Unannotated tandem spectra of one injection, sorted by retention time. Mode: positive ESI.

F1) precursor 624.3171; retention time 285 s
223.0503:18 224.0530:28 225.0591:15 272.2098:14 273.2091:14 279.1125:13 280.1178:15 281.1233:19 282.1193:10 335.1789:12 336.1798:19 337.1786:18 338.1806:12 369.3494:16 379.0934:8 399.0549:8 400.0801:10 434.1635:9 435.1559:14 454.1259:13 455.1260:34 456.1312:40 510.1902:28 511.1890:108 512.1902:194 567.2564:54 568.2550:150 607.4256:13 624.3179:999

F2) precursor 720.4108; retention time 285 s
100.1129:87 184.0740:63 185.0753:13 335.1889:7 370.3609:6 509.1970:9 524.3948:9 600.3599:10 604.2107:19 618.3643:18 621.2925:9 621.3118:53 660.2294:8 660.2557:20 660.4045:18 702.5600:10 720.4133:999

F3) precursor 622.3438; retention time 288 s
215.1435:44 216.1466:41 223.0525:173 224.0558:89 271.2055:86 272.2086:122 279.1150:156 280.1182:122 335.1769:134 336.1805:179 398.0640:43 433.1520:59 434.1557:77 453.1221:160 454.1258:274 509.1844:368 510.1881:999 565.2464:138 566.2501:758

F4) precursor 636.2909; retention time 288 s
223.0476:97 223.0611:126 224.0592:101 279.1128:56 279.1293:56 280.1234:127 297.1245:87 335.1729:93 337.1445:93 434.1519:105 454.1223:737 510.1825:629 619.2703:63 619.3025:999 621.3033:940 622.3284:526

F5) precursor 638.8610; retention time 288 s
215.1431:56 223.0521:173 271.2056:134 279.1145:185 335.1771:203 397.0606:68 433.1528:41 453.1221:293 454.1256:42 509.1830:800 510.1866:176 565.2454:581 566.2497:164 621.3070:999 622.3127:642

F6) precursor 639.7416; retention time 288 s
223.0520:78 224.0555:49 271.2059:59 272.2092:71 279.1146:87 280.1180:75 335.1769:90 336.1806:119 453.1215:101 454.1254:143 509.1834:229 510.1866:385 565.2460:113 566.2480:443 621.3093:60 622.3098:999 623.3420:91 623.9453:67

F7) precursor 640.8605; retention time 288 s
454.1260:52 455.1290:58 510.1895:132 511.1911:238 566.2501:53 567.2541:185 623.3156:999 624.3204:192

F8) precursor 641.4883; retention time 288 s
511.1890:107 512.1927:171 567.2522:53 568.2556:157 624.3179:999

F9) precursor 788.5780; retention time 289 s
184.0735:210 770.5678:999 788.5779:613

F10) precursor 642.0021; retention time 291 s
223.0499:55 271.2043:57 279.1154:98 335.1725:63 336.1859:45 397.0628:70 433.1544:45 453.1213:191 456.1322:62 509.1842:297 511.1878:109 512.1915:156 513.1945:149 565.2493:125 568.2543:188 569.2607:195 621.3102:255 623.3246:61 624.3191:919 625.3228:999

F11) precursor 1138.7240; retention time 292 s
565.2463:49 621.3090:999 638.3349:527 1138.7208:177

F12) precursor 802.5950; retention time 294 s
184.0736:188 369.3514:50 784.5817:999 802.5907:499

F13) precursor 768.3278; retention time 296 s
88.0229:38 116.0532:295 184.0752:29 329.1783:29 347.1982:32 352.1787:159 365.1900:49 367.3353:228 369.3508:218 370.3555:51 382.1039:26 383.2023:26 383.3317:617 384.3326:69 385.3421:25 635.2682:323 697.5137:160 715.5293:151 733.5340:344 750.5169:30 750.5536:56 751.5444:165 768.3244:999

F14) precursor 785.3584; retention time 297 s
116.0531:60 184.0732:213 635.2657:70 767.5742:999 768.3258:353

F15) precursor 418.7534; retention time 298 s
125.0003:51 149.0241:58 163.0176:68 191.0356:51 253.2524:154 295.1972:57 327.2866:434 327.3160:50 341.1803:999 345.3016:431 359.1912:364 365.3156:141 377.2004:54 383.3262:101 383.3402:61 401.3372:188 401.3546:103

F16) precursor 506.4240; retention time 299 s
88.1136:428 102.1264:20 116.0839:47 116.1453:53 124.9957:25 159.1190:18 184.0733:44 344.3227:18 355.1145:18 385.3441:86 428.3674:30 488.3779:65 489.3268:43 489.4264:32 506.4297:999

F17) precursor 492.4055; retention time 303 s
102.1283:999 251.0478:84 307.1075:133 325.2149:62 363.1709:460 419.2305:271 475.2951:570 492.4059:544

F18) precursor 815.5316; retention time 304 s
184.0730:55 219.1741:659 362.1723:49 413.2635:62 580.3350:110 630.3167:27 658.3838:48 686.3803:48 797.5845:272 798.4987:350 815.5373:999

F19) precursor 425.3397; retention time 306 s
89.0584:16 149.0222:35 163.1148:21 172.9796:38 216.9742:18 233.1544:25 239.1450:38 257.1198:50 313.1696:22 313.1881:130 369.2416:355 408.3943:33 425.3358:999

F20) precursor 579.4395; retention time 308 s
189.1628:69 369.3519:217 538.3679:292 538.3953:513 579.4355:999

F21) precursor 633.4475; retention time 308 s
383.3295:999 498.1481:134 557.1321:67 571.1758:51 616.1761:217 616.1967:88 633.4528:704

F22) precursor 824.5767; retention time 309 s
184.0730:39 641.5080:141 765.4996:213 806.5653:161 824.5740:999

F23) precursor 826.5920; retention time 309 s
184.0737:184 767.5092:58 808.5806:999 826.5880:782

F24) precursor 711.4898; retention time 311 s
59.0620:66 59.0682:47 241.0489:10 321.2332:117 369.3540:12 383.3292:24 403.1878:25 449.1483:39 614.4924:31 637.3109:63 651.1273:174 655.3013:79 693.4582:65 693.5131:131 711.4868:999

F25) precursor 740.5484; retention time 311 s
88.1136:70 184.0704:161 350.3395:999 350.3642:43 364.2575:196 369.3350:66 369.3540:66 383.3356:212 411.3080:277 589.4769:83 705.5052:212 722.4966:276 722.5246:276 723.5170:184

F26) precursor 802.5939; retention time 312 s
184.0737:204 784.5809:999 802.5903:491

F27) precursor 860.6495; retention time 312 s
184.0728:175 784.5818:999 802.5916:596 842.5782:79

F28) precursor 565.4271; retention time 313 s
383.3294:999 565.4191:198

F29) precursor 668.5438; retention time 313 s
131.0883:45 147.0830:64 227.1259:254 251.0391:62 269.1822:65 277.2184:219 307.1075:69 339.2857:489 351.2449:148 351.2624:197 363.1624:75 367.3313:151 369.3530:164 413.2685:40 419.2288:161 419.2437:81 493.3839:329 506.3585:89 533.4255:674 587.5028:64 615.4727:98 615.4991:505 627.3127:428 633.5022:635 633.5264:297 645.3279:250 651.3638:301 651.3798:934 651.4127:419 668.5442:999

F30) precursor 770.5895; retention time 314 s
184.0746:49 243.2078:54 331.1840:63 333.2053:43 349.2005:264 351.2205:44 367.2126:258 367.3347:898 369.3493:999 370.3485:50 383.3325:273 384.3339:79 552.3517:52 673.5318:46 699.5421:70 710.4113:66 717.5452:617 735.5507:866 752.5710:40 753.5627:705 770.5899:634

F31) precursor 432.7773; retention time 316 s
125.0011:61 323.2283:148 339.1619:40 341.1809:958 359.1878:341 359.2139:62 415.2155:45 423.7664:316 432.7744:999

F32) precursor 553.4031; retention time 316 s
161.1299:44 369.3507:999 536.3757:161 553.3998:168

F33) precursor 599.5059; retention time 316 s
67.0567:7 133.0999:14 189.1637:17 219.1740:24 313.2718:81 353.2245:8 369.3542:80 370.3525:49 370.3685:13 504.5073:36 522.4253:37 525.3196:37 555.3030:29 558.3544:105 564.4581:10 564.4883:67 581.4384:29 581.4639:10 581.4809:19 582.4230:39 582.4546:19 599.5042:999

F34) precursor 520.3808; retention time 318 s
88.1147:67 108.0476:85 135.1193:53 147.1203:72 152.0394:152 175.1451:50 201.1598:53 215.1763:55 259.2404:91 273.2606:52 287.2691:144 351.2873:106 369.3492:999 503.3844:42

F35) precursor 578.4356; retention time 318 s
59.0651:43 71.0502:24 99.0430:28 159.1009:29 161.1246:35 367.3269:18 367.3414:70 369.3611:72 383.3292:128 384.3276:274 385.3456:274 498.4048:42 518.4091:106 537.3893:407 561.5167:66 578.4310:999

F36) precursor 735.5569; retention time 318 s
135.1216:35 147.1181:27 149.1416:21 215.1769:19 217.1971:19 243.2109:20 247.2447:18 287.2737:19 344.2468:27 349.1978:27 367.2154:65 367.3370:38 369.3543:450 383.3341:116 385.3472:28 605.4927:28 617.1790:307 664.4504:22 675.2214:67 679.2825:30 679.3220:30 699.5355:23 717.5411:162 735.5471:999

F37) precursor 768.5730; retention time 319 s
184.0751:47 347.1812:69 365.1961:122 367.3353:277 369.3523:550 383.3316:999 384.3245:40 385.3405:56 477.3283:41 708.5564:63 708.5788:58 715.5168:109 733.5359:544 750.5356:104 751.5454:379 768.5629:965

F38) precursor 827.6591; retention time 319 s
184.0734:174 809.5865:999

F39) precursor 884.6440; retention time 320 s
184.0762:204 701.5545:49 789.4821:87 808.5798:999 822.4991:57 824.5074:42 826.5884:592 826.6293:78 848.5994:56 866.5369:41 866.6142:133 866.6479:96 884.6378:497

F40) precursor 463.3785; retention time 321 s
137.0571:43 139.0711:87 149.0203:85 151.0776:57 159.1199:47 165.0564:71 177.0888:217 177.1010:72 193.1267:39 228.1089:42 307.3070:32 319.2142:33 341.1781:120 342.0057:51 342.1838:34 389.2878:36 399.3657:37 403.3517:223 417.3480:57 417.3709:57 427.1779:38 427.3620:239 433.2830:58 445.3664:801 463.3741:999

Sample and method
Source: Rattus norvegicus
Sample: material: plasma; genotype: low capacity runner; feeding state: Fast; treatment: caloric restriction 40%; time: 52 weeks of diet; method: reversed phase LC-QTOF
Data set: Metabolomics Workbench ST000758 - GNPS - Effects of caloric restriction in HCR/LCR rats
